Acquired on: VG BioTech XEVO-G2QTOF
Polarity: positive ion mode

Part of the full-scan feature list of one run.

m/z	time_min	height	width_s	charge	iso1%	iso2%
147.067	4.19	1.5e2	4	-	-	-
129.053	4.20	3.2e2	5	-	-	-
287.056	4.44	1.5e2	2	-	-	-
177.054	4.45	6.7e2	2	-	-	-
253.165	4.56	2.0e2	5	-	-	-
121.064	4.56	9.5e1	6	-	-	-
606.275	4.57	1.2e4	3	1	43	-
169.085	4.57	2.0e3	6	-	-	-
281.153	4.57	9.7e2	6	-	-	-
125.095	4.57	5.3e2	4	-	-	-
402.174	4.57	2.7e2	3	-	-	-
213.126	4.57	2.5e2	5	-	-	-
279.135	4.57	2.1e2	4	-	-	-
125.058	4.57	1.9e2	6	-	-	-
438.194	4.59	3.7e3	6	-	-	-
122.027	4.59	1.7e2	7	-	-	-
161.092	4.59	1.2e2	6	-	-	-
175.113	4.59	7.3e1	9	-	-	-
111.081	4.60	4.5e1	5	-	-	-
151.077	4.60	3.8e1	6	-	-	-
265.157	4.64	1.6e3	5	-	-	-
283.162	4.64	8.9e2	6	-	-	-
171.079	4.64	7.9e2	6	-	-	-
283.175	4.64	7.5e2	4	-	-	-
610.289	4.64	5.7e2	5	-	-	-
590.280	4.65	3.9e3	5	-	-	-
609.295	4.65	8.9e2	5	-	-	-
302.169	4.65	1.0e2	6	-	-	-
133.102	4.78	4.1e2	6	-	-	-
123.083	4.80	6.2e1	6	-	-	-
119.085	4.86	2.8e2	4	-	-	-
157.103	4.95	1.1e2	5	-	-	-
314.138	5.18	8.5e2	3	1	16	-
145.027	5.19	3.1e2	2	-	-	-
590.280	5.23	2.3e3	4	-	-	-
422.199	5.24	3.3e3	3	-	-	-
265.159	5.24	3.6e2	5	-	-	-
125.095	5.24	1.9e2	3	-	-	-
1201.454	5.43	2.1e3	6	-	-	-
169.084	5.43	1.7e3	6	-	-	-
547.196	5.43	2.3e2	5	-	-	-
125.099	5.43	4.0e1	8	-	-	-
125.094	5.49	3.2e2	10	-	-	-
123.080	5.52	5.7e2	5	1	10	-
107.082	5.56	9.4e1	8	-	-	-
169.090	5.59	9.6e1	6	-	-	-
169.085	5.71	1.4e3	4	-	-	-
123.081	5.72	2.1e2	5	-	-	-
125.063	5.82	7.5e1	5	-	-	-
125.094	5.83	2.2e2	3	-	-	-
567.227	5.84	1.9e3	7	-	-	-
531.204	5.84	1.4e2	7	-	-	-
169.085	5.85	1.9e3	7	1	7	-
381.128	5.85	1.1e2	9	-	-	-
433.237	5.87	1.0e2	7	-	-	-
568.223	5.90	3.2e2	5	-	-	-
513.194	5.90	2.0e1	8	-	-	-
123.079	5.92	2.0e2	9	-	-	-
169.085	6.06	4.1e2	4	-	-	-
125.094	6.23	6.6e1	8	-	-	-
123.080	6.25	1.3e2	6	-	-	-
157.101	6.36	7.5e1	2	-	-	-
439.282	6.49	3.8e2	1	1	33	-
131.086	6.50	4.0e1	2	-	-	-
439.295	6.51	1.1e2	1	-	-	-
157.099	6.51	8.5e1	3	-	-	-
159.116	6.69	4.0e1	6	-	-	-
123.078	6.70	8.3e1	4	-	-	-
405.279	6.70	5.6e1	5	-	-	-
423.288	6.71	4.4e2	3	-	-	-
159.116	6.74	4.0e1	6	-	-	-
453.265	6.79	6.5e1	3	-	-	-
450.232	6.81	2.4e2	2	-	-	-
955.527	6.89	2.6e2	4	-	-	-
973.528	6.90	5.8e3	4	1	62	28
469.258	6.90	4.4e3	4	-	-	-
283.168	6.90	3.0e3	4	-	-	-
169.085	6.90	2.1e3	5	-	-	-
433.235	6.90	1.8e3	3	1	28	-
451.247	6.90	7.7e2	4	1	39	-
937.500	6.90	3.8e2	4	-	-	-
471.264	6.90	3.0e2	4	-	-	-
171.075	6.90	8.8e1	6	-	-	-
239.147	6.90	6.4e1	5	-	-	-
301.178	6.91	8.4e2	5	-	-	-
173.094	6.93	7.8e1	6	-	-	-
435.252	7.03	9.5e1	6	-	-	-
267.174	7.06	9.0e1	4	-	-	-
285.185	7.14	2.9e2	4	-	-	-
435.248	7.20	4.3e1	4	-	-	-
397.215	7.21	5.3e1	5	-	-	-
433.237	7.22	2.7e2	5	-	-	-
434.244	7.23	1.6e2	5	-	-	-
263.143	7.24	1.3e2	4	-	-	-
171.082	7.28	2.4e1	6	-	-	-
435.252	7.43	3.4e2	4	-	-	-
497.272	7.57	1.8e2	1	-	-	-
95.048	7.58	5.8e1	1	-	-	-
480.266	7.58	5.7e1	2	-	-	-
498.274	7.59	9.7e1	2	-	-	-
479.267	7.60	1.0e2	2	-	-	-
265.157	7.60	9.6e1	6	-	-	-
479.255	7.61	8.3e1	2	-	-	-
436.254	7.66	1.4e2	2	-	-	-
415.231	7.79	5.0e1	3	-	-	-
184.073	8.53	6.0e2	3	-	-	-
518.322	8.53	3.8e2	2	1	44	-
125.000	8.53	3.8e1	2	-	-	-
518.332	8.55	2.1e2	2	-	-	-
185.075	8.55	9.6e1	2	-	-	-
184.073	9.15	9.1e2	4	-	-	-
520.338	9.15	6.4e2	3	-	-	-
111.018	9.85	4.4e1	2	-	-	-
473.200	10.79	1.3e2	1	-	-	-
580.272	10.79	6.7e1	1	-	-	-
547.231	10.80	2.7e2	2	-	-	-
519.243	10.80	2.2e2	5	-	-	-
579.267	10.80	2.0e2	2	-	-	-
607.255	10.81	4.3e3	5	1	42	10
447.224	10.81	1.6e2	5	-	-	-
606.249	10.81	6.4e2	6	-	-	-
547.237	10.81	4.3e2	3	1	54	-
580.255	10.81	7.7e1	4	-	-	-
473.197	10.84	1.2e2	3	-	-	-
549.235	10.85	8.3e1	2	-	-	-
610.256	10.85	6.6e1	2	-	-	-
579.261	10.88	1.4e2	2	-	-	-
520.234	10.89	6.5e1	2	-	-	-
608.253	10.90	8.7e2	3	-	-	-
547.240	10.90	3.8e2	4	-	-	-
547.217	10.90	1.5e2	4	-	-	-
519.228	10.90	1.2e2	4	-	-	-
474.207	10.90	9.5e1	4	-	-	-
475.206	10.90	9.3e1	2	-	-	-
548.236	10.90	2.0e2	3	-	-	-
579.272	10.90	7.9e1	2	-	-	-
609.277	10.92	3.4e2	2	-	-	-
637.266	11.01	2.0e3	2	-	-	-
619.253	11.01	8.6e2	3	1	36	-
531.253	11.06	5.3e1	6	-	-	-
621.270	11.11	2.6e4	4	1	42	-
620.259	11.11	3.7e2	6	-	-	-
461.190	11.11	5.5e1	8	-	-	-
476.228	11.12	1.2e2	6	-	-	-
561.253	11.13	2.4e3	5	1	59	15
448.226	11.16	1.2e2	8	-	-	-
445.202	11.16	8.9e1	5	-	-	-
460.224	11.18	1.4e3	4	-	-	-
592.262	11.18	1.3e3	5	-	-	-
433.238	11.18	3.0e2	6	-	-	-
447.216	11.18	2.0e2	7	-	-	-
434.243	11.18	2.0e2	5	-	-	-
477.267	11.18	1.7e2	4	-	-	-
447.197	11.18	1.5e2	5	-	-	-
518.230	11.18	1.1e2	4	-	-	-
519.222	11.18	1.1e2	3	-	-	-
593.275	11.19	4.8e4	4	1	39	8
533.254	11.19	6.0e3	5	-	-	-
461.231	11.19	1.3e3	4	1	23	-
459.215	11.19	4.9e2	5	-	-	-
535.264	11.19	3.3e2	7	-	-	-
446.218	11.19	1.7e2	5	-	-	-
575.273	11.19	8.1e1	7	-	-	-
591.241	11.19	5.0e1	5	-	-	-
432.208	11.19	4.1e1	5	-	-	-
447.221	11.20	3.2e2	5	-	-	-
506.211	11.20	1.2e2	4	-	-	-
474.228	11.20	1.1e2	7	-	-	-
477.219	11.20	7.1e1	8	-	-	-
535.262	11.37	2.7e1	7	-	-	-
433.247	11.39	4.3e2	4	-	-	-
608.233	11.39	3.1e2	4	-	-	-
446.209	11.39	2.9e2	4	-	-	-
580.295	11.39	1.6e2	6	-	-	-
576.274	11.39	1.6e2	4	-	-	-
579.305	11.39	1.5e2	7	-	-	-
491.214	11.39	1.4e2	3	-	-	-
445.197	11.39	1.4e2	2	-	-	-
434.241	11.39	1.3e2	3	-	-	-
487.260	11.39	1.2e2	4	-	-	-
492.243	11.39	9.6e1	6	-	-	-
607.292	11.41	5.3e4	4	1	41	10
547.272	11.41	8.4e3	6	1	39	11
461.235	11.41	2.0e3	4	1	22	4
460.227	11.41	1.2e3	4	-	-	-
606.283	11.41	1.1e3	4	-	-	-
610.292	11.41	6.4e2	6	-	-	-
459.216	11.41	4.5e2	4	-	-	-
610.317	11.41	2.7e2	8	-	-	-
433.233	11.41	2.7e2	4	-	-	-
431.197	11.41	2.5e2	3	-	-	-
447.218	11.41	1.8e2	4	1	46	-
505.269	11.41	1.2e2	3	-	-	-
446.258	11.41	4.4e1	3	-	-	-
515.258	11.41	4.0e1	6	-	-	-
474.234	11.42	2.4e2	3	-	-	-
532.239	11.42	1.2e2	2	-	-	-
609.226	11.42	5.4e1	6	-	-	-
519.246	11.43	4.1e2	6	-	-	-
505.221	11.43	2.5e2	6	-	-	-
575.263	11.43	2.3e2	10	-	-	-
608.357	11.43	1.2e2	6	-	-	-
607.233	11.45	1.6e2	7	-	-	-
606.294	11.49	1.6e2	3	-	-	-
124.112	11.65	1.8e2	4	-	-	-
338.342	11.90	4.6e2	2	-	-	-
124.111	12.01	8.3e1	10	-	-	-
124.116	12.03	7.6e1	6	-	-	-
224.164	12.14	3.5e2	5	-	-	-
124.110	12.21	1.0e2	8	-	-	-
226.183	12.24	5.1e1	7	-	-	-
224.167	12.32	2.4e2	6	-	-	-
225.166	12.35	5.0e1	8	-	-	-
124.113	12.37	1.2e2	12	-	-	-
225.171	12.45	7.7e1	7	-	-	-
124.117	12.46	8.2e1	5	-	-	-
226.180	12.46	4.4e1	7	-	-	-
225.168	12.59	7.9e1	6	-	-	-
124.110	12.60	1.3e2	9	-	-	-
224.164	12.65	4.3e2	6	-	-	-
93.070	12.70	4.5e1	6	-	-	-
97.968	13.23	5.6e1	6	-	-	-
141.955	13.27	6.1e1	4	-	-	-
97.969	13.79	5.1e1	5	-	-	-
97.966	14.32	3.6e1	2	-	-	-
